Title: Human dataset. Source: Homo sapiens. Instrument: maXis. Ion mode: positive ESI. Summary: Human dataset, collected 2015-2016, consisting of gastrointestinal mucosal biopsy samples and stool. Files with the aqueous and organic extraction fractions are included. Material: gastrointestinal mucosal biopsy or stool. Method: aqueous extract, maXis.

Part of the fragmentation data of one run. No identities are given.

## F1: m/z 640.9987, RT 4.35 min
over 30% at m/z 102.0542 / 110.0738 / 129.1004 / 130.0698 / 159.0878 / 201.1255 / 215.1037 / 300.1531 / 313.1772 / 602.0174.

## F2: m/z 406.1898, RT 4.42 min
over 30% at m/z 110.0703 / 120.0797 / 136.0744 / 166.0603 / 174.0891 / 192.1001 / 207.1252 / 235.1174 / 237.1216 / 303.1426.

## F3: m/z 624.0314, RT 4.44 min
over 30% at m/z 622.0289.
5 to 30% at m/z 477.9881 / 540.0051.

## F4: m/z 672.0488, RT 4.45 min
over 30% at m/z 110.0696 / 120.0815 / 129.1013 / 136.0752 / 185.1280 / 213.0840 / 214.1168 / 238.1154 / 240.1270 / 344.1440.

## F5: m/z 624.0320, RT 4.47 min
over 30% at m/z 622.0289.
5 to 30% at m/z 477.9883 / 540.0048.
up to 5% at m/z 558.0151.

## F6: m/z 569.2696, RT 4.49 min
over 30% at m/z 110.0709 / 120.0799 / 129.1018 / 136.0747 / 235.1183 / 237.1225.
5 to 30% at m/z 183.1106 / 213.0849 / 226.1529 / 229.1165.

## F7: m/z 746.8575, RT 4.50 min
over 30% at m/z 129.1014 / 201.1235 / 213.0877 / 229.1159 / 230.1234 / 300.1541 / 301.1560 / 371.1902.
5 to 30% at m/z 136.0743 / 484.2750.

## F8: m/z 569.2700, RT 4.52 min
over 30% at m/z 110.0708 / 129.1033 / 136.0738 / 235.1199 / 237.1228.
5 to 30% at m/z 118.0862 / 166.0592 / 201.1209 / 283.1405 / 286.1395.

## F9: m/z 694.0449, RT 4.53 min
over 30% at m/z 110.0710 / 129.1008 / 166.0613 / 229.1201 / 237.1324.
5 to 30% at m/z 120.0812 / 155.0796 / 159.0914 / 169.1360 / 213.0868.

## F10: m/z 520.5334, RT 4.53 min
over 30% at m/z 110.0703 / 120.0807 / 129.1019 / 141.0994 / 159.0907 / 170.0582 / 201.1236 / 227.1000 / 237.1335 / 417.2444.

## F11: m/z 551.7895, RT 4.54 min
over 30% at m/z 129.1008 / 159.0895 / 201.1218 / 283.1353.
5 to 30% at m/z 102.0571 / 120.0799 / 212.1022 / 226.1535 / 227.1020 / 229.1208.

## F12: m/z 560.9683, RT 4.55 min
over 30% at m/z 188.0697 / 205.0964 / 237.1339.
5 to 30% at m/z 110.0709 / 146.0592 / 159.0916 / 166.0603 / 209.1393 / 220.1071 / 350.2159.

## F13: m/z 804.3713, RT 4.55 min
over 30% at m/z 231.0614 / 344.1443 / 415.1801 / 486.2188 / 599.2964.
5 to 30% at m/z 256.1636 / 316.1480 / 373.1366 / 438.1837 / 582.2373.

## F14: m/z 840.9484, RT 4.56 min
over 30% at m/z 237.1339 / 350.2171 / 451.2625 / 840.9490.
5 to 30% at m/z 166.0596 / 173.0906 / 205.0933 / 220.1048 / 682.3629 / 738.9087.

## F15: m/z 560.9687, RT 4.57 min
over 30% at m/z 188.0698 / 237.1330.
5 to 30% at m/z 110.0718 / 146.0597 / 159.0908 / 166.0611 / 205.0963 / 220.1074 / 251.1492 / 350.2184.

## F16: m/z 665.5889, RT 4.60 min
over 30% at m/z 129.1023 / 622.0245.
5 to 30% at m/z 120.0791 / 183.1497 / 200.1375 / 226.1525 / 243.1407 / 259.1004 / 330.1396 / 401.2084.

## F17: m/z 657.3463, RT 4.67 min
over 30% at m/z 120.0792 / 129.1009 / 130.0639 / 159.0898 / 167.0799 / 187.1097 / 213.0860 / 230.1132.
5 to 30% at m/z 195.0778 / 226.1548.

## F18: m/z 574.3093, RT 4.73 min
over 30% at m/z 110.0705 / 129.1011 / 159.0908 / 166.0607 / 186.1234 / 209.1380 / 220.1064 / 237.1331 / 350.2166.
5 to 30% at m/z 132.0813.

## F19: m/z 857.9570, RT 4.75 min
over 30% at m/z 129.1053 / 497.2811 / 498.2816 / 568.3212 / 768.4340 / 857.9507.
5 to 30% at m/z 155.0808 / 199.1085 / 341.1767 / 769.4367.

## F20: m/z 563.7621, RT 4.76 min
over 30% at m/z 120.0801 / 136.0731 / 235.1198 / 237.1228.
5 to 30% at m/z 110.0715 / 129.1013 / 166.0599 / 192.1012 / 257.1378 / 285.1357.

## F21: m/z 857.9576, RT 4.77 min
over 30% at m/z 129.1034 / 185.1275 / 343.2052 / 344.1447 / 415.1803 / 486.2177 / 497.2796 / 498.2852 / 568.3161 / 599.3094.

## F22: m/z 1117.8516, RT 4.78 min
over 30% at m/z 217.0804 / 245.0767 / 279.0984 / 358.1593 / 427.1803 / 556.2219 / 673.2987.
5 to 30% at m/z 330.1624 / 574.2330 / 655.2928.

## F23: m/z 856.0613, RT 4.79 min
over 30% at m/z 231.0598 / 344.1438 / 373.1325 / 415.1817 / 486.2161.
5 to 30% at m/z 185.1270 / 256.1635 / 316.1472 / 343.2078 / 599.2999.

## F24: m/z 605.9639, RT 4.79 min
over 30% at m/z 110.0709 / 120.0800 / 129.1019 / 136.0745 / 201.1251 / 235.1160 / 237.1234 / 400.1537.
5 to 30% at m/z 195.0875 / 265.1187.

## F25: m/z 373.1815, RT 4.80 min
over 30% at m/z 315.1771 / 373.1811.
5 to 30% at m/z 188.0707 / 241.0135 / 276.9803 / 286.9870 / 317.1848 / 332.2151 / 355.9521 / 370.3661.

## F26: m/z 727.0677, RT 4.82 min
over 30% at m/z 110.0704 / 129.1018 / 159.0905 / 166.0607 / 186.1239 / 209.1385 / 220.1063 / 237.1341 / 350.2166 / 451.2618.

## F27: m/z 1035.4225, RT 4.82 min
over 30% at m/z 356.1454 / 360.1042 / 388.0938 / 389.1021 / 501.1789 / 572.2197 / 573.2204 / 643.2540 / 644.2537 / 1035.4172.

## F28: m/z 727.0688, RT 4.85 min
over 30% at m/z 129.1021 / 166.0600 / 237.1327.
5 to 30% at m/z 159.0906 / 186.1239 / 220.1041 / 232.1280 / 350.2182 / 372.2055 / 516.3102.

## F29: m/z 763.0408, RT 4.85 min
over 30% at m/z 120.0794 / 129.0999 / 136.0733 / 155.0798 / 199.0717 / 213.0866 / 226.1554 / 242.1466 / 267.1469 / 340.1983.

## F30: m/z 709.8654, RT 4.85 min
over 30% at m/z 104.0562 / 110.0730 / 120.0789 / 129.1018 / 130.0471 / 159.0904 / 187.0695 / 201.1216 / 237.1331 / 451.2636.

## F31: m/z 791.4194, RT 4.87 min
over 30% at m/z 129.1017 / 159.0910 / 166.0598 / 237.1334 / 350.2186 / 659.3461.
5 to 30% at m/z 209.1390 / 220.1066 / 451.2644 / 602.3209.

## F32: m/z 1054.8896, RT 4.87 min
over 30% at m/z 166.0601 / 237.1334 / 238.1359 / 350.2162 / 380.1905 / 451.2616 / 1054.8929.
5 to 30% at m/z 169.1289 / 452.2667 / 659.3420.

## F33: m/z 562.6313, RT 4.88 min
over 30% at m/z 110.0706 / 120.0802 / 129.1027 / 132.1001 / 185.1266 / 209.1011 / 221.1263 / 223.1502 / 233.1482 / 560.7998.

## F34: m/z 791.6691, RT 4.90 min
over 30% at m/z 110.0706 / 129.1015 / 159.0905 / 166.0595 / 220.1074 / 237.1342 / 350.2173 / 659.3428.
5 to 30% at m/z 227.1022 / 451.2643.

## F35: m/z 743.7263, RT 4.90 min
over 30% at m/z 129.1018 / 131.0810 / 159.0762 / 159.0889 / 186.1239 / 201.1236 / 341.1794 / 659.3411.
5 to 30% at m/z 258.1429 / 359.1906.

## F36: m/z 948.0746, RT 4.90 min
over 30% at m/z 273.0703 / 388.0950 / 501.1832 / 572.2165.
5 to 30% at m/z 231.0585 / 256.1650 / 473.1838 / 573.2199 / 643.2515 / 756.3359.

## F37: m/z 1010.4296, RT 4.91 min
over 30% at m/z 203.0648 / 231.0596 / 256.1619 / 273.0714 / 388.0959 / 473.1784 / 501.1803 / 572.2152.
5 to 30% at m/z 502.1820 / 643.2539.

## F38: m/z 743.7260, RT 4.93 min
over 30% at m/z 129.1029 / 136.0727 / 159.0770 / 186.1245 / 187.1052 / 201.1229 / 213.0851 / 227.0963 / 430.2235 / 659.3417.

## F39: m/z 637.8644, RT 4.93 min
over 30% at m/z 102.0532 / 110.0699 / 120.0801 / 129.1013 / 136.0748 / 159.0879 / 173.1290 / 199.1812 / 326.2401 / 602.0203.

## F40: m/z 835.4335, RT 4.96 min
over 30% at m/z 120.0793 / 129.1006 / 136.0731 / 185.1286 / 197.1294 / 201.1190 / 226.1197 / 248.1608 / 446.2538 / 835.4391.

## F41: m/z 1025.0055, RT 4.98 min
over 30% at m/z 446.2697 / 473.1625 / 544.2006 / 642.2021 / 659.2247 / 787.4427 / 843.3465 / 858.4718 / 956.4315 / 1025.0079.

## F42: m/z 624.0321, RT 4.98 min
over 30% at m/z 622.0293.
5 to 30% at m/z 540.0048.
up to 5% at m/z 477.9880 / 558.0146.

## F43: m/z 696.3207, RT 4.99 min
over 30% at m/z 110.0703 / 120.0813 / 129.1018 / 159.0889 / 175.1178 / 185.0916 / 187.1086 / 201.1233 / 213.0852 / 240.1342.

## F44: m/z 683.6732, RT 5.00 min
over 30% at m/z 120.0806 / 159.0753 / 175.1182 / 187.0697 / 207.1122 / 300.1544 / 358.1349 / 446.2696 / 616.3755.
5 to 30% at m/z 235.1055.

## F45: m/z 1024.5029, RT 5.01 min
over 30% at m/z 175.1182 / 359.2440 / 416.1407 / 446.2722 / 527.1685 / 544.2012 / 825.3427 / 843.3427 / 844.3472 / 1024.4987.

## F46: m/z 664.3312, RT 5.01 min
over 30% at m/z 120.0797 / 129.1019 / 201.1209 / 622.0240.
5 to 30% at m/z 175.1210 / 185.1279 / 207.1104 / 213.0870 / 358.1342 / 602.0144.

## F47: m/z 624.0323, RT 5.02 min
over 30% at m/z 622.0292.
5 to 30% at m/z 540.0047.
up to 5% at m/z 477.9884.

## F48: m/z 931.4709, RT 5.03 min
over 30% at m/z 136.0762 / 230.0764 / 244.0918 / 300.1534 / 341.1013 / 358.1368 / 473.1597 / 587.2295 / 640.2543 / 787.4388.

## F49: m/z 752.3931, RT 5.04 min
over 30% at m/z 120.0789 / 129.1035 / 157.0992 / 159.0893 / 166.0611 / 185.0903 / 189.1234 / 213.0864 / 237.1316 / 244.0903.

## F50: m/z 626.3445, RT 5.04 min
over 30% at m/z 623.0299 / 624.0318.
5 to 30% at m/z 120.0794 / 129.1019 / 476.9947 / 477.9886 / 478.9911 / 541.0048 / 559.0157 / 626.3401.

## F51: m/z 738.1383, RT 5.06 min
over 30% at m/z 129.1023 / 132.1006 / 159.0907 / 166.0609 / 203.1391 / 209.1375 / 237.1334 / 350.2167 / 451.2630.
5 to 30% at m/z 110.0712.

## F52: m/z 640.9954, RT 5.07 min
over 30% at m/z 120.0795 / 129.1032 / 155.0800 / 173.1281 / 201.1229 / 226.1128 / 402.2495 / 530.3353 / 602.0188.
5 to 30% at m/z 247.0752.

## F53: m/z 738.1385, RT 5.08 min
over 30% at m/z 129.1021 / 132.1016 / 166.0609 / 203.1377 / 220.1057 / 237.1332 / 244.0922 / 350.2157.
5 to 30% at m/z 159.0906 / 451.2630.

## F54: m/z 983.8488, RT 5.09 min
over 30% at m/z 110.0719 / 129.1009 / 166.0624 / 203.1359 / 237.1335 / 244.0912 / 350.2199 / 451.2656 / 452.2650 / 546.3059.

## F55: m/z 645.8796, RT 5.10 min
over 30% at m/z 110.0701 / 120.0793 / 129.1022 / 136.0737 / 144.0764 / 159.0920 / 187.1026 / 201.1219 / 213.0864 / 644.0077.

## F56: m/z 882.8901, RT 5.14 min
over 30% at m/z 231.0600 / 388.0980 / 473.1877 / 501.1800 / 572.2171 / 643.2547.
5 to 30% at m/z 158.0443 / 273.0701 / 756.3365 / 811.3030.

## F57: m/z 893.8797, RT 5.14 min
over 30% at m/z 147.1105 / 231.0576 / 273.0731 / 388.0988 / 473.1843 / 501.1809 / 572.2177 / 893.8814.
5 to 30% at m/z 129.1038 / 250.1201.

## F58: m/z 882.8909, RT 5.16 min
over 30% at m/z 158.0440 / 231.0603 / 273.0705 / 388.0965 / 473.1844 / 501.1814 / 572.2177 / 643.2555 / 644.2578 / 756.3376.

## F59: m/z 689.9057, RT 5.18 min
over 30% at m/z 110.0715 / 120.0804 / 129.1018 / 133.0842 / 144.0773 / 177.1100 / 201.1208 / 540.0065 / 602.0148 / 622.0361.

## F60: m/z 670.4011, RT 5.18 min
over 30% at m/z 110.0690 / 120.0783 / 129.1016 / 133.0864 / 159.0923 / 177.1118 / 201.1223 / 245.0795 / 622.0236 / 623.0318.

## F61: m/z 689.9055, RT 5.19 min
over 30% at m/z 110.0709 / 120.0797 / 129.1033 / 133.0862 / 207.1159 / 213.0864 / 227.0987 / 539.9989 / 602.0265 / 622.0222.

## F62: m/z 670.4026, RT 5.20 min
over 30% at m/z 120.0794 / 129.1028 / 133.0844 / 136.0750 / 159.0927 / 201.1220 / 213.0840 / 243.1360 / 362.2064 / 622.0270.

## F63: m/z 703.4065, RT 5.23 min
over 30% at m/z 120.0827 / 129.1018 / 136.0744 / 144.0762 / 177.1109 / 188.1016 / 199.1087 / 215.1123 / 260.1033 / 304.1098.

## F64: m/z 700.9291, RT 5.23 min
over 30% at m/z 120.0801 / 129.1023 / 136.0764.
5 to 30% at m/z 133.0862 / 159.0893 / 173.1260 / 177.1095 / 199.1091 / 221.1340 / 226.1568.

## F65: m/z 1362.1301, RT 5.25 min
over 30% at m/z 343.2104 / 388.1033 / 458.2413 / 473.1943 / 501.1880 / 572.2287 / 643.2689 / 756.3472 / 1076.5247 / 1362.1482.

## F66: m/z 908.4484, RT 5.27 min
over 30% at m/z 129.1086 / 231.0709 / 256.1746 / 273.0821 / 343.2209 / 388.1141 / 473.2072 / 501.2037 / 572.2438 / 643.2824.

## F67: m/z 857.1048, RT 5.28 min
over 30% at m/z 129.1080 / 187.1512 / 260.1173 / 373.2045.
5 to 30% at m/z 149.0798 / 215.1481 / 300.1307 / 725.9601 / 726.4581 / 790.0054.

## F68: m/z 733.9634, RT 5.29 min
over 30% at m/z 102.0562 / 104.0563 / 110.0767 / 120.0846 / 129.1072 / 133.0920 / 144.0809 / 159.0943 / 187.1508 / 215.1489.

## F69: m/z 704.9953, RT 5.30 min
over 30% at m/z 129.1066 / 136.0800 / 187.1498 / 215.1464 / 260.1151.
5 to 30% at m/z 104.0558 / 110.0743 / 120.0845 / 149.0790 / 186.1294.

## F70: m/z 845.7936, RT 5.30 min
over 30% at m/z 129.1063 / 136.0792 / 187.1504 / 215.1453 / 260.1152 / 373.2021.
5 to 30% at m/z 104.0565 / 149.0793 / 201.1298 / 401.1780.

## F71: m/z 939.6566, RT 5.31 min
over 30% at m/z 129.1063 / 187.1499 / 201.1308 / 215.1453 / 260.1145 / 373.2033.
5 to 30% at m/z 149.0788 / 243.1420 / 261.1169 / 300.1267.

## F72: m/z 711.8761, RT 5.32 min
over 30% at m/z 120.0832 / 129.1047.
5 to 30% at m/z 110.0734 / 136.0780 / 159.0943 / 201.1266 / 233.1689 / 240.1018 / 260.1105 / 358.1598.

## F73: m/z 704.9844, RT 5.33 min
over 30% at m/z 120.0825 / 129.1044 / 136.0779 / 187.1471 / 260.1112.
5 to 30% at m/z 110.0728 / 149.0761 / 186.1270 / 215.1428 / 668.9171.

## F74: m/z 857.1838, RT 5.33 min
over 30% at m/z 129.1050 / 149.0760 / 187.1470 / 215.1412 / 260.1105 / 373.1968.
5 to 30% at m/z 186.1266 / 201.1267 / 243.0840 / 401.1743.

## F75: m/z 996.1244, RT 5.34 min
over 30% at m/z 129.1047 / 240.1024 / 329.1510.
5 to 30% at m/z 110.0743 / 120.0822 / 129.0683 / 136.0771 / 212.1074 / 258.1134 / 458.1961.

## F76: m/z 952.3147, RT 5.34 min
over 30% at m/z 129.1039 / 187.1479 / 260.1102 / 373.1966.
5 to 30% at m/z 104.0539 / 149.0771 / 200.1411 / 201.1261 / 215.1436 / 261.1136.

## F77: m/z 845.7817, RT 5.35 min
over 30% at m/z 104.0546 / 120.0822 / 129.1048 / 136.0775 / 187.1475 / 201.1273 / 260.1115 / 373.1968.
5 to 30% at m/z 149.0772 / 215.1424.

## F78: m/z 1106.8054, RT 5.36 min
over 30% at m/z 120.0838 / 129.1042 / 186.1256 / 240.1032 / 258.1124 / 329.1534.
5 to 30% at m/z 102.0558 / 129.0676 / 136.0774 / 458.1976.

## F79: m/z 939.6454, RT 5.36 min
over 30% at m/z 120.0820 / 129.1046 / 136.0783 / 149.0758 / 187.1469 / 215.1415 / 260.1121 / 300.1266 / 373.1954 / 669.4192.

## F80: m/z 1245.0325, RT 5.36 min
over 30% at m/z 129.1054 / 131.1199 / 242.1548.
5 to 30% at m/z 120.0830 / 197.1312 / 225.1274 / 240.1007 / 313.1937 / 329.1503 / 339.2094.

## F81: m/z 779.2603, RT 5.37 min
over 30% at m/z 129.1048 / 136.0773 / 187.1476 / 260.1108.
5 to 30% at m/z 120.0829 / 130.1074 / 149.0783 / 186.1285 / 201.1284 / 300.1225.

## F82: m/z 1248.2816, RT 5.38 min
over 30% at m/z 131.1189 / 242.1517 / 313.1899.
5 to 30% at m/z 120.0826 / 129.1028 / 225.1247 / 243.1536 / 339.2041 / 431.1441 / 1248.2887.

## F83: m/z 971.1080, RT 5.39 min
over 30% at m/z 120.0814 / 201.0871 / 207.1147 / 235.1101 / 242.1512.
5 to 30% at m/z 131.1189 / 136.0764 / 143.1178 / 173.0927 / 225.1233.

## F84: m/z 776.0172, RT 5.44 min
over 30% at m/z 129.1012 / 136.0750 / 159.0905.
5 to 30% at m/z 110.0706 / 130.0643 / 169.1322 / 197.1276 / 226.1530 / 251.1010 / 312.1541.

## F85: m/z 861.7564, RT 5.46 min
over 30% at m/z 110.0704 / 120.0797 / 129.1009 / 209.1012 / 248.1585 / 337.1950 / 365.1892 / 436.2258 / 446.2570 / 861.7572.

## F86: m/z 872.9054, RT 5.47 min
over 30% at m/z 129.1011 / 136.0743 / 159.0899.
5 to 30% at m/z 110.0708 / 169.1318 / 186.1215 / 245.0734 / 251.1002 / 291.1648 / 312.1522.

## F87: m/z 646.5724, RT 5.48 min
over 30% at m/z 110.0707 / 120.0799 / 136.0751 / 248.1591 / 446.2576.
5 to 30% at m/z 209.1021 / 266.1232 / 337.1960 / 365.1900 / 622.2898.

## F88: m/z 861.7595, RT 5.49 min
over 30% at m/z 110.0704 / 120.0800 / 209.1004 / 248.1583 / 337.1950 / 365.1911 / 408.2325 / 436.2271 / 446.2591 / 861.7578.

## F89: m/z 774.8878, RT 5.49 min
over 30% at m/z 129.1014 / 136.0743 / 159.0899.
5 to 30% at m/z 110.0700 / 120.0794 / 130.0631 / 186.1226 / 226.1519 / 251.1011 / 312.1540.

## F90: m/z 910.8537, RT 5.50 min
over 30% at m/z 120.0794 / 129.1025 / 136.0746 / 159.0912 / 207.1105.
5 to 30% at m/z 130.0637 / 169.1336 / 186.1245 / 226.1520 / 312.1543.

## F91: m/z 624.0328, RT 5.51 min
over 30% at m/z 622.0291.
5 to 30% at m/z 477.9874 / 540.0056.
up to 5% at m/z 558.0145.

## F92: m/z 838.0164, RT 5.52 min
over 30% at m/z 129.1015 / 136.0740 / 159.0903.
5 to 30% at m/z 110.0711 / 137.0781 / 186.1210 / 197.1249 / 201.1223 / 226.1531 / 534.2794.

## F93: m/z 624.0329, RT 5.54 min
over 30% at m/z 622.0295.
5 to 30% at m/z 477.9888 / 540.0056.
up to 5% at m/z 558.0143.

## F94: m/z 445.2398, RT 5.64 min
over 30% at m/z 445.2394.
5 to 30% at m/z 97.0294 / 156.0523 / 184.0168 / 189.0282 / 292.9273 / 315.1703 / 329.2351 / 387.2350 / 388.2397.

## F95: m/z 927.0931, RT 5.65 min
over 30% at m/z 129.1010 / 172.0601 / 259.0911 / 301.1016 / 343.2069 / 430.1411 / 543.2288 / 614.2620 / 615.2678 / 685.2983.

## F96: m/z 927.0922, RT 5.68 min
over 30% at m/z 129.1020 / 256.1676 / 259.0896 / 301.1007 / 430.1453 / 431.1488 / 458.2300 / 543.2247 / 614.2676 / 685.2992.

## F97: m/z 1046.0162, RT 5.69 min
over 30% at m/z 136.0763 / 248.1586 / 446.2599 / 1046.0189.
5 to 30% at m/z 129.1013 / 138.0498 / 300.1537 / 349.2137 / 447.2591 / 1037.0126.

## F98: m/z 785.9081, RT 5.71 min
over 30% at m/z 110.0701 / 120.0784 / 129.1010 / 136.0737 / 173.1268 / 213.0853 / 243.1315 / 267.1047 / 596.2674 / 785.9104.

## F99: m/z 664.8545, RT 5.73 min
over 30% at m/z 129.1033 / 622.0270.
5 to 30% at m/z 120.0816 / 136.0780 / 169.1306 / 213.0851 / 235.1404 / 270.1814 / 328.1158 / 623.0331.

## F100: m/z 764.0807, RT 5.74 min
over 30% at m/z 110.0709 / 129.1019 / 159.0894 / 173.0905.
5 to 30% at m/z 120.0814 / 136.0749 / 185.0911 / 201.1235 / 245.0754 / 270.1426.

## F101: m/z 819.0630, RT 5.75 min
over 30% at m/z 120.0796 / 129.1023 / 136.0741 / 159.0925 / 171.1125 / 199.1053 / 213.0869 / 300.1559 / 318.1654 / 319.1672.

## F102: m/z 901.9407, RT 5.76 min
over 30% at m/z 129.1018 / 242.1122 / 313.1859 / 341.1831 / 407.1932 / 470.2231 / 541.2595 / 812.3681.
5 to 30% at m/z 159.0915 / 201.1179.

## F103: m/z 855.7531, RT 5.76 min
over 30% at m/z 110.0699 / 120.0809 / 129.1015 / 136.0745 / 159.0896 / 159.1117 / 181.0965 / 197.1287 / 199.1065 / 231.1207.

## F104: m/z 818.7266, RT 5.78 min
over 30% at m/z 110.0707 / 120.0796 / 129.1017 / 136.0752 / 171.1126 / 318.1649.
5 to 30% at m/z 199.1069 / 209.1005 / 221.1125 / 365.1906.

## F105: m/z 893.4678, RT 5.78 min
over 30% at m/z 120.0791 / 129.1033 / 136.0759 / 183.1488 / 199.1798 / 227.1749 / 315.1673 / 326.2416 / 397.3154 / 425.3093.

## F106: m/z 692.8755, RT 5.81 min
over 30% at m/z 110.0707 / 120.0801 / 129.1011 / 467.2237 / 596.2650.
5 to 30% at m/z 201.1203 / 213.0872 / 219.1324 / 232.1099 / 692.8703.

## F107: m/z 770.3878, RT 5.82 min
over 30% at m/z 110.0697 / 120.0800 / 129.1016 / 136.0759 / 159.0894 / 181.0982 / 183.1149 / 197.0922 / 201.1248 / 240.1330.

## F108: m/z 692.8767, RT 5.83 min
over 30% at m/z 110.0700 / 120.0805 / 129.1022 / 219.1361 / 267.1070 / 315.1646 / 596.2682.
5 to 30% at m/z 136.0747 / 201.1227 / 622.0311.

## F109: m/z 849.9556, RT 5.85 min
over 30% at m/z 120.0801 / 129.1008 / 136.0764 / 159.0898 / 183.1479 / 185.0880 / 227.1760 / 240.1334 / 326.2426 / 425.3196.

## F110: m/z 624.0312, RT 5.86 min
over 30% at m/z 622.0291.
5 to 30% at m/z 477.9875 / 540.0048.

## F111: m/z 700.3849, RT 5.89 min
over 30% at m/z 120.0792 / 129.1020 / 147.0757 / 217.0804 / 226.1572 / 243.1317 / 245.0764 / 260.1582 / 358.1593 / 488.2111.

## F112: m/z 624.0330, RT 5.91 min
over 30% at m/z 622.0299.
5 to 30% at m/z 477.9885 / 540.0062.
up to 5% at m/z 558.0165.

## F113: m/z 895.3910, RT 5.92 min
over 30% at m/z 120.0805 / 129.1024.
5 to 30% at m/z 110.0696 / 136.0751 / 143.1181 / 148.0602 / 169.0956 / 171.1131 / 244.1297 / 261.1442.

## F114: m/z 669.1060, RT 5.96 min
over 30% at m/z 120.0802 / 622.0264.
5 to 30% at m/z 102.0573 / 110.0707 / 129.1000 / 166.0856 / 201.1248 / 209.0986 / 249.1220 / 253.1154.

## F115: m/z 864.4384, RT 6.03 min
over 30% at m/z 110.0704 / 120.0799 / 129.1022 / 136.0747 / 159.0914.
5 to 30% at m/z 130.0658 / 170.0606 / 216.1004 / 272.1266 / 275.2064.

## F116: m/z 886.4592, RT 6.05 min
over 30% at m/z 129.1019 / 136.0740 / 199.1799 / 227.1745 / 326.2431.
5 to 30% at m/z 120.0799 / 159.0916 / 228.1776 / 284.1281 / 471.3257.

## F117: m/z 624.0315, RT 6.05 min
over 30% at m/z 622.0293.
5 to 30% at m/z 540.0056.
up to 5% at m/z 477.9886.

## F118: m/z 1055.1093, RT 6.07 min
over 30% at m/z 120.0805 / 129.1016 / 148.0604.
5 to 30% at m/z 136.0753 / 187.0714 / 256.1273 / 261.1479 / 267.1454 / 295.1418 / 436.2123.
